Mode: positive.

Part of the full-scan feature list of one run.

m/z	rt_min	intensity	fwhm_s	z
641.570	4.09	2.7e4	1	-
538.660	4.09	2.6e4	1	-
652.976	4.09	2.4e4	1	-
798.464	4.09	2.3e4	1	-
624.984	4.09	2.3e4	1	-
527.147	4.09	2.2e4	1	-
633.166	4.09	2.1e4	2	-
804.002	4.09	6.6e4	2	2
537.150	4.09	6.0e4	2	3
534.841	4.09	5.8e4	2	3
542.017	4.09	5.7e4	2	2
644.595	4.09	5.7e4	2	-
643.803	4.09	5.5e4	2	-
536.008	4.09	5.2e4	2	-
649.397	4.09	5.0e4	3	-
542.362	4.09	4.7e4	2	-
805.993	4.09	4.7e4	2	-
636.993	4.09	4.6e4	2	-
533.659	4.09	4.3e4	3	-
633.587	4.09	4.0e4	2	-
643.400	4.09	4.0e4	1	-
640.969	4.09	3.9e4	2	1
650.188	4.09	3.2e4	1	-
546.164	4.09	2.6e4	2	-
636.367	4.09	2.4e4	2	-
546.677	4.10	6.4e4	2	-
815.010	4.10	6.1e4	2	2
653.399	4.10	5.7e4	2	1
541.159	4.10	5.5e4	2	2
540.334	4.10	5.4e4	2	-
653.601	4.10	4.9e4	2	-
806.731	4.10	4.8e4	2	-
817.742	4.10	4.5e4	2	-
546.517	4.10	4.1e4	2	2
539.174	4.10	3.9e4	2	3
658.578	4.10	3.5e4	2	-
652.809	4.10	3.4e4	1	-
540.658	4.10	3.1e4	2	-
811.493	4.10	3.0e4	8	-
650.375	4.10	2.7e4	1	-
645.370	4.10	2.7e4	2	-
651.973	4.10	2.7e4	1	-
660.781	4.10	2.6e4	1	-
541.810	4.10	2.3e4	1	-
661.782	4.10	2.0e4	2	-
660.581	4.10	1.9e4	2	-
816.251	4.10	6.4e4	2	2
551.505	4.10	6.0e4	2	-
661.209	4.10	5.8e4	2	-
827.252	4.10	5.7e4	2	2
548.163	4.10	5.4e4	2	2
551.666	4.10	5.3e4	2	-
551.829	4.10	4.6e4	2	3
645.595	4.10	4.3e4	2	-
656.409	4.10	4.1e4	2	-
828.006	4.10	4.1e4	2	-
546.844	4.10	3.7e4	2	-
666.212	4.10	3.6e4	2	-
662.405	4.10	3.6e4	1	-
642.394	4.10	3.2e4	2	-
552.815	4.10	2.6e4	1	-
555.315	4.10	2.4e4	2	-
668.990	4.10	2.4e4	1	-
552.314	4.10	2.3e4	1	-
649.770	4.10	2.2e4	2	-
556.166	4.10	2.2e4	1	-
561.819	4.10	1.9e4	1	-
667.006	4.11	5.6e4	2	-
559.500	4.11	5.4e4	2	-
665.219	4.11	4.6e4	2	-
650.994	4.11	4.6e4	2	-
671.210	4.11	4.0e4	1	-
828.752	4.11	4.0e4	2	-
549.851	4.11	3.7e4	2	-
553.168	4.11	3.7e4	2	2
667.789	4.11	3.7e4	2	-
555.505	4.11	3.7e4	2	-
552.664	4.11	3.2e4	2	-
535.322	4.11	3.1e4	2	-
658.978	4.11	3.1e4	2	-
651.199	4.11	2.8e4	2	-
658.378	4.11	2.5e4	2	-
833.009	4.11	2.3e4	1	-
669.585	4.11	2.3e4	2	-
561.354	4.12	6.4e4	1	3
849.518	4.12	6.3e4	2	2
670.018	4.12	5.8e4	2	-
565.530	4.12	5.7e4	2	-
837.019	4.12	5.3e4	2	2
675.809	4.12	5.2e4	2	-
838.261	4.12	5.1e4	2	2
559.336	4.12	5.0e4	2	3
561.182	4.12	4.4e4	2	-
572.857	4.12	4.4e4	1	-
671.008	4.12	4.4e4	2	-
826.011	4.12	4.3e4	2	-
676.393	4.12	4.2e4	2	-
679.415	4.12	3.8e4	8	-
839.750	4.12	3.8e4	2	-
556.024	4.12	3.7e4	2	-
667.384	4.12	3.6e4	2	-
562.668	4.12	3.6e4	1	3
663.206	4.12	3.6e4	2	-
663.408	4.12	3.5e4	1	-
676.191	4.12	3.5e4	2	-
563.670	4.12	3.4e4	1	-
676.590	4.12	3.3e4	2	-
560.339	4.12	3.3e4	6	-
659.803	4.12	3.1e4	2	-
744.956	4.12	1.5e4	2	-
568.856	4.12	6.4e4	2	2
678.822	4.12	5.9e4	2	-
684.618	4.12	5.6e4	2	-
570.175	4.12	5.5e4	2	-
568.532	4.12	5.5e4	2	2
685.198	4.12	5.0e4	2	-
849.270	4.12	4.8e4	2	2
569.177	4.12	4.7e4	3	-
560.345	4.12	4.7e4	3	-
848.027	4.12	4.7e4	2	-
562.527	4.12	4.6e4	2	-
571.174	4.12	4.2e4	1	-
566.845	4.12	4.1e4	2	-
573.850	4.12	4.0e4	2	-
672.013	4.12	4.0e4	1	-
583.836	4.12	3.5e4	2	-
680.015	4.12	3.5e4	1	-
668.609	4.12	3.3e4	1	-
850.758	4.12	3.1e4	2	-
677.394	4.12	3.1e4	2	-
577.331	4.12	3.0e4	2	-
582.853	4.12	2.9e4	2	-
567.323	4.12	2.4e4	1	-
680.394	4.12	2.2e4	2	-
687.196	4.12	2.1e4	1	-
571.365	4.13	6.5e4	2	-
860.524	4.13	6.0e4	2	2
570.349	4.13	5.4e4	2	-
687.829	4.13	5.0e4	2	-
688.623	4.13	5.0e4	2	-
577.535	4.13	4.7e4	2	-
584.835	4.13	4.3e4	2	2
177.112	4.13	4.1e4	8	-
859.031	4.13	4.1e4	2	-
581.039	4.13	4.1e4	2	-
860.274	4.13	4.0e4	2	2
680.817	4.13	3.8e4	1	-
685.395	4.13	3.3e4	2	-
578.332	4.13	3.0e4	1	-
681.017	4.13	2.8e4	1	-
689.397	4.13	2.7e4	1	-
494.302	4.13	2.4e4	3	-
585.184	4.13	6.1e4	2	2
693.423	4.13	5.6e4	2	-
696.429	4.13	5.3e4	2	-
696.633	4.13	4.9e4	2	-
265.163	4.13	4.7e4	8	-
700.436	4.13	4.4e4	2	-
582.536	4.13	3.8e4	2	-
590.188	4.13	3.8e4	2	-
701.433	4.13	3.4e4	2	-
693.799	4.13	2.9e4	1	-
855.519	4.13	2.9e4	5	-
589.337	4.13	2.9e4	2	2
702.606	4.13	2.8e4	2	-
702.407	4.13	2.6e4	2	-
710.038	4.14	6.7e4	2	-
591.187	4.14	5.4e4	2	-
871.528	4.14	5.3e4	2	2
221.138	4.14	5.2e4	8	-
882.536	4.14	4.9e4	2	-
583.193	4.14	4.7e4	3	-
595.842	4.14	4.7e4	2	2
705.236	4.14	4.2e4	2	-
593.186	4.14	4.2e4	2	-
870.038	4.14	4.0e4	2	2
881.050	4.14	3.9e4	2	2
599.344	4.14	3.8e4	2	-
597.690	4.14	3.7e4	2	-
711.411	4.14	3.4e4	1	-
133.085	4.14	3.3e4	8	-
872.775	4.14	3.2e4	1	-
309.190	4.14	2.7e4	8	-
694.198	4.14	2.5e4	2	-
710.432	4.14	6.3e4	2	-
599.198	4.14	6.2e4	2	-
592.361	4.14	6.0e4	1	3
605.373	4.14	5.8e4	2	3
892.300	4.14	5.7e4	2	2
592.189	4.14	5.6e4	2	2
590.546	4.14	5.2e4	2	-
893.546	4.14	5.0e4	2	2
243.152	4.14	4.3e4	8	-
714.245	4.14	3.4e4	2	-
705.439	4.14	3.1e4	1	-
516.314	4.14	2.3e4	6	-
353.216	4.14	2.0e4	3	-
459.284	4.14	1.8e4	2	-
609.556	4.15	6.6e4	2	-
606.374	4.15	6.4e4	2	-
612.877	4.15	5.8e4	3	-
717.250	4.15	5.4e4	2	-
603.051	4.15	4.6e4	2	-
607.035	4.15	4.2e4	2	-
726.055	4.15	4.2e4	2	-
600.048	4.15	3.9e4	3	-
612.202	4.15	3.8e4	2	-
723.444	4.15	3.7e4	4	-
714.438	4.15	3.2e4	4	-
893.291	4.15	3.1e4	2	2
606.846	4.15	3.0e4	2	-
610.350	4.15	2.7e4	1	-
519.599	4.15	2.0e4	1	-
899.552	4.15	1.8e4	2	-
728.242	4.15	6.1e4	2	-
903.309	4.15	5.9e4	2	2
903.561	4.15	5.7e4	2	-
613.199	4.15	4.6e4	2	3
904.551	4.15	4.3e4	2	-
726.856	4.15	3.3e4	2	-
525.323	4.15	2.9e4	2	-
626.877	4.15	2.8e4	3	-
903.063	4.15	2.7e4	1	-
729.423	4.15	2.5e4	1	-
524.612	4.15	2.4e4	1	-
721.420	4.15	2.3e4	1	-
287.177	4.15	2.0e4	4	-
736.454	4.16	6.7e4	3	1
615.386	4.16	6.0e4	2	-
728.042	4.16	5.5e4	2	-
914.318	4.16	5.2e4	2	2
618.037	4.16	5.2e4	1	-
735.461	4.16	5.1e4	1	-
265.166	4.16	4.7e4	2	-
734.859	4.16	4.7e4	2	-
914.569	4.16	4.5e4	2	-
612.560	4.16	4.2e4	2	-
904.796	4.16	4.2e4	2	-
915.557	4.16	4.1e4	2	2
736.848	4.16	4.0e4	2	-
531.758	4.16	3.8e4	2	-
531.610	4.16	3.7e4	2	-
614.199	4.16	3.7e4	1	-
530.759	4.16	3.1e4	2	-
532.325	4.16	3.1e4	2	-
199.125	4.16	2.8e4	8	-
740.456	4.16	2.7e4	2	-
729.222	4.16	2.6e4	1	-
745.457	4.16	2.6e4	2	-
618.356	4.16	2.4e4	1	-
620.879	4.16	6.7e4	2	3
624.217	4.16	6.6e4	3	-
625.210	4.16	6.6e4	2	2
621.708	4.16	6.1e4	2	-
537.902	4.16	5.6e4	2	-
745.259	4.16	5.5e4	2	-
744.266	4.16	5.2e4	2	-
744.659	4.16	5.2e4	2	-
925.322	4.16	5.2e4	2	-
753.074	4.16	4.9e4	2	-
936.578	4.16	4.9e4	2	-
619.207	4.16	4.8e4	1	2
627.226	4.16	4.7e4	2	2
613.374	4.16	4.7e4	1	-
925.570	4.16	4.7e4	2	-
614.556	4.16	4.6e4	2	-
537.758	4.16	4.4e4	2	-
627.863	4.16	4.4e4	2	-
743.664	4.16	4.2e4	1	-
625.067	4.16	4.1e4	2	-
538.328	4.16	4.0e4	6	-
632.886	4.16	3.8e4	1	-
537.191	4.16	3.7e4	2	-
628.863	4.16	3.4e4	1	-
735.660	4.16	3.1e4	2	-
538.186	4.16	3.1e4	1	-
926.313	4.16	3.1e4	1	2
622.062	4.16	3.1e4	1	-
619.060	4.16	3.0e4	1	-
528.472	4.16	2.9e4	1	-
629.710	4.16	2.8e4	2	-
526.033	4.16	2.5e4	2	-
752.873	4.17	6.6e4	2	-
753.467	4.17	6.0e4	2	-
544.195	4.17	5.4e4	2	-
550.484	4.17	5.0e4	2	-
623.391	4.17	4.6e4	2	-
628.049	4.17	4.5e4	2	-
762.868	4.17	4.4e4	2	-
754.065	4.17	4.3e4	2	-
761.877	4.17	4.3e4	2	-
936.329	4.17	4.1e4	2	2
754.653	4.17	4.0e4	2	-
550.069	4.17	4.0e4	2	-
752.469	4.17	3.9e4	1	-
937.820	4.17	3.8e4	2	-
541.762	4.17	3.8e4	1	-
629.049	4.17	3.7e4	2	-
541.048	4.17	3.6e4	2	-
634.216	4.17	3.5e4	2	-
541.914	4.17	3.4e4	1	-
636.367	4.17	3.3e4	2	-
767.468	4.17	3.2e4	8	-
534.614	4.17	3.1e4	2	-
754.459	4.17	2.8e4	2	-
547.903	4.17	2.4e4	2	-
761.675	4.17	6.5e4	2	-
549.919	4.17	6.5e4	2	1
762.468	4.17	6.2e4	2	-
770.479	4.17	6.2e4	2	-
549.773	4.17	6.1e4	2	-
762.669	4.17	6.1e4	2	-
634.894	4.17	5.7e4	3	-
770.278	4.17	5.5e4	2	-
635.388	4.17	5.3e4	5	3
635.072	4.17	5.2e4	2	-
543.481	4.17	4.9e4	2	-
550.771	4.17	4.8e4	2	-
549.627	4.17	4.8e4	2	-
644.734	4.17	4.8e4	2	-
556.624	4.17	4.7e4	2	-
550.338	4.17	4.3e4	1	-
762.271	4.17	4.1e4	2	-
763.462	4.17	4.1e4	2	-
947.335	4.17	3.8e4	2	-
538.756	4.17	3.8e4	2	-
641.223	4.17	3.6e4	2	-
958.341	4.17	3.5e4	2	2
761.275	4.17	3.4e4	1	-
544.337	4.17	3.4e4	2	-
636.217	4.17	3.3e4	1	2
948.826	4.17	3.3e4	2	-
547.483	4.17	3.1e4	2	-
948.574	4.17	3.0e4	1	-
551.050	4.17	3.0e4	2	-
549.071	4.17	2.9e4	1	-
639.866	4.17	2.9e4	1	-
648.727	4.17	2.9e4	1	2
959.832	4.17	2.9e4	1	-
959.581	4.17	2.8e4	1	-
559.620	4.17	2.7e4	2	-
653.406	4.18	6.6e4	2	2
556.915	4.18	6.3e4	1	-
771.272	4.18	6.2e4	2	1
771.474	4.18	6.2e4	2	1
556.062	4.18	6.2e4	2	-
761.470	4.18	6.1e4	2	-
556.203	4.18	5.6e4	2	-
650.227	4.18	5.2e4	2	-
642.073	4.18	5.1e4	2	-
646.394	4.18	5.0e4	3	2
643.721	4.18	4.9e4	2	-
640.218	4.18	4.8e4	2	-
771.077	4.18	4.6e4	2	-
557.620	4.18	4.5e4	2	-
559.922	4.18	4.4e4	2	-
553.772	4.18	4.3e4	2	-
642.892	4.18	4.3e4	2	3
562.781	4.18	4.2e4	2	-
647.221	4.18	4.2e4	2	3
649.402	4.18	4.1e4	1	3
958.596	4.18	3.9e4	2	-
561.933	4.18	3.7e4	2	-
636.568	4.18	3.6e4	1	-
556.345	4.18	3.5e4	2	-
770.686	4.18	3.4e4	2	-
647.373	4.18	3.4e4	2	-
560.775	4.18	3.2e4	2	-
557.768	4.18	3.0e4	1	-
648.373	4.18	2.8e4	1	-
563.061	4.18	6.2e4	2	-
562.495	4.18	6.1e4	2	-
653.732	4.18	5.9e4	2	3
652.083	4.18	5.9e4	2	3
562.352	4.18	5.7e4	2	-
563.205	4.18	5.4e4	2	-
562.924	4.18	5.2e4	2	-
562.637	4.18	5.1e4	2	-
780.081	4.18	5.0e4	2	1
789.086	4.18	4.9e4	2	-
563.770	4.18	4.8e4	2	-
569.635	4.18	4.8e4	2	-
649.580	4.18	4.7e4	2	-
780.480	4.18	4.4e4	3	-
779.088	4.18	4.4e4	3	-
654.723	4.18	4.4e4	2	-
657.737	4.18	4.4e4	3	-
642.727	4.18	4.3e4	2	2
572.635	4.18	4.3e4	2	-
656.905	4.18	3.7e4	3	2
969.602	4.18	3.7e4	2	-
557.484	4.18	3.5e4	2	-
561.788	4.18	3.5e4	2	-
560.619	4.18	3.2e4	2	-
779.485	4.18	3.1e4	1	-
565.784	4.18	3.1e4	2	-
561.643	4.18	3.0e4	2	-
567.790	4.18	2.8e4	2	-
970.842	4.18	2.7e4	2	-
781.272	4.18	2.7e4	2	-
